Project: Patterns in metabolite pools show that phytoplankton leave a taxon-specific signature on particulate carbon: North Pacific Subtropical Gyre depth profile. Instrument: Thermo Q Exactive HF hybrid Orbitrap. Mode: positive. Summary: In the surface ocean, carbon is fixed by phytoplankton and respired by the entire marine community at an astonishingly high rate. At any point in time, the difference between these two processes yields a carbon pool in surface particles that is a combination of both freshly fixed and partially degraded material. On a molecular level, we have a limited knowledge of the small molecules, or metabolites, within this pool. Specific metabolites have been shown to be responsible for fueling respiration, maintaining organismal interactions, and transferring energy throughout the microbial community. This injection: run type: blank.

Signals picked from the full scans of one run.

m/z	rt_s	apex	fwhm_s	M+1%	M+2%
216.096	464	6.4e4	15	-	-
278.027	465	2.8e5	4	10	-
294.000	465	2.1e5	4	11	-
282.076	465	1.9e5	3	23	-
180.073	465	1.5e5	4	13	-
189.060	465	1.4e5	4	18	-
231.116	465	1.2e5	3	-	-
195.051	465	1.0e5	4	-	-
339.069	465	9.9e4	4	-	-
450.249	465	9.2e4	3	-	-
209.573	465	6.6e4	4	-	-
190.058	465	6.0e4	4	-	-
319.054	465	2.5e5	4	13	-
360.118	465	9.1e4	3	35	-
382.244	465	8.6e4	12	19	-
433.223	465	7.6e4	3	-	-
175.535	465	7.4e4	4	-	-
199.988	466	5.4e5	3	5	-
361.165	466	7.6e4	2	-	-
216.561	466	4.7e4	3	-	-
289.144	466	3.7e5	3	19	-
225.589	466	4.6e4	3	-	-
131.035	467	7.3e4	1	-	-
156.991	467	1.3e5	4	-	-
136.062	468	3.0e5	1	-	-
141.047	468	1.5e5	1	-	-
127.039	468	1.3e5	1	-	-
199.988	468	5.3e5	5	-	-
332.207	469	3.0e5	3	16	-
309.131	469	3.2e5	3	13	-
136.062	469	4.3e5	1	-	-
141.047	469	2.3e5	1	-	-
287.149	469	1.8e5	3	-	-
127.039	469	1.3e5	1	-	-
231.116	469	7.5e4	1	-	-
126.055	469	6.7e4	2	-	-
156.991	471	1.4e5	3	-	-
590.010	473	1.5e5	2	15	-
605.982	473	8.2e4	3	-	-
156.991	474	1.2e5	1	-	-
